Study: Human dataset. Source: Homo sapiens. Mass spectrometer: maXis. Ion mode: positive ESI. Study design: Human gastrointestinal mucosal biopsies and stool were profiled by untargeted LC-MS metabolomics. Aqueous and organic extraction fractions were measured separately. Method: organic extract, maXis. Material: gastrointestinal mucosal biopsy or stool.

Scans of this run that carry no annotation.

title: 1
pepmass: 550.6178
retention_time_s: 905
masses: [182.9630, 184.9715, 270.9212, 298.3472, 299.1861, 325.1919, 373.2138, 544.8914, 547.3627, 547.5115, 548.3304, 548.5073, 548.6035, 550.6179]
heights: [13, 11, 14, 10, 12, 14, 10, 10, 19, 11, 9, 12, 17, 100]

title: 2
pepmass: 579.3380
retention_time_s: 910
masses: [170.9565, 172.0342, 174.0161, 184.0662, 200.9686, 238.8923, 255.0521, 299.1873, 327.2176, 328.2243, 329.2210, 493.2333, 576.3770, 579.3372]
heights: [12, 13, 12, 12, 11, 19, 14, 12, 27, 18, 12, 14, 12, 100]

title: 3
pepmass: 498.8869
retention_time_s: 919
masses: [90.9721, 158.9601, 162.0061, 174.9321, 201.0866, 226.9447, 255.1220, 294.9368, 295.9378, 298.2985, 341.2004, 349.2664, 433.2039, 452.0338]
heights: [18, 100, 9, 6, 7, 18, 8, 11, 6, 8, 8, 7, 7, 9]

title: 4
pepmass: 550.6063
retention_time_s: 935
masses: [156.9762, 170.0509, 190.9908, 255.0459, 276.1300, 299.3328, 336.1301, 344.2114, 415.0044, 472.1653, 491.1935, 493.2750, 548.3296, 550.6083]
heights: [8, 11, 10, 9, 9, 9, 9, 15, 11, 12, 9, 10, 11, 100]

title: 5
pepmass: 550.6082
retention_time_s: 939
masses: [85.1193, 118.9679, 158.9577, 176.0680, 223.0861, 297.0303, 313.0892, 319.9247, 325.2118, 345.1938, 417.2112, 493.3029, 510.0018, 550.6117]
heights: [9, 10, 13, 9, 9, 13, 10, 12, 9, 9, 9, 9, 10, 100]

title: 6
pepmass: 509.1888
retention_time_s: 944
masses: [90.9747, 195.0528, 234.2205, 273.1781, 299.1053, 313.2111, 325.1978, 327.2155, 328.2125, 329.2274, 343.2146, 373.2198, 477.1753, 507.3638]
heights: [10, 12, 10, 10, 10, 11, 10, 100, 18, 11, 17, 29, 10, 10]

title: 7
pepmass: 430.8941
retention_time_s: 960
masses: [149.0898, 158.9569, 184.8841, 226.9439, 233.1553, 236.1209, 293.1687, 295.0742, 295.1699, 297.1539, 341.0650, 357.2015, 429.3047, 429.3851]
heights: [11, 100, 11, 22, 11, 9, 10, 10, 13, 9, 10, 10, 9, 10]

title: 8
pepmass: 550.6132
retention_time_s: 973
masses: [105.0650, 109.0964, 155.0681, 158.9611, 297.2922, 298.3370, 299.3405, 300.3193, 321.9418, 344.2090, 377.6814, 406.2590, 478.4265, 550.6127]
heights: [3, 2, 3, 3, 3, 9, 3, 3, 3, 3, 3, 3, 3, 100]

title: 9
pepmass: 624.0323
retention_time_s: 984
masses: [269.9362, 331.9534, 351.9579, 393.9706, 413.9754, 415.9721, 455.9865, 475.9919, 477.9886, 540.0062, 541.0112, 558.0163, 622.0294, 624.0311]
heights: [2, 1, 1, 3, 2, 2, 3, 3, 6, 15, 2, 4, 100, 3]

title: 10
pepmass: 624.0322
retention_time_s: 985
masses: [287.9467, 331.9540, 351.9598, 393.9716, 413.9760, 415.9738, 455.9854, 475.9928, 477.9888, 540.0056, 541.0084, 558.0172, 622.0294, 624.0323]
heights: [1, 2, 2, 3, 2, 3, 3, 3, 6, 14, 2, 5, 100, 3]

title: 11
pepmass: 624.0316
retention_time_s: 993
masses: [289.9411, 331.9518, 351.9573, 393.9687, 413.9743, 415.9715, 455.9851, 475.9921, 477.9883, 540.0042, 541.0065, 558.0151, 622.0286, 624.0324]
heights: [2, 1, 1, 3, 2, 2, 3, 3, 5, 12, 1, 4, 100, 3]

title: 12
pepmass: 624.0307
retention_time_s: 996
masses: [289.9423, 331.9525, 393.9684, 413.9757, 415.9716, 455.9848, 457.9821, 475.9917, 477.9879, 540.0043, 541.0065, 558.0140, 622.0284, 624.0298]
heights: [1, 2, 4, 2, 2, 3, 1, 3, 5, 12, 2, 4, 100, 2]

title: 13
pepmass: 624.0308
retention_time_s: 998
masses: [289.9423, 331.9525, 351.9583, 393.9695, 413.9751, 415.9701, 455.9854, 475.9909, 477.9880, 540.0037, 541.0062, 558.0141, 622.0288, 624.0316]
heights: [1, 2, 1, 3, 2, 2, 2, 3, 5, 10, 2, 4, 100, 3]

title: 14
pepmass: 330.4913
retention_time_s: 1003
masses: [172.8597, 190.8715, 200.8696, 201.8550, 201.8843, 202.8750, 208.8811, 219.8987, 226.8931, 237.9076, 246.8599, 254.8876, 264.8750, 282.8864]
heights: [35, 77, 36, 29, 23, 35, 100, 30, 57, 24, 67, 26, 42, 43]
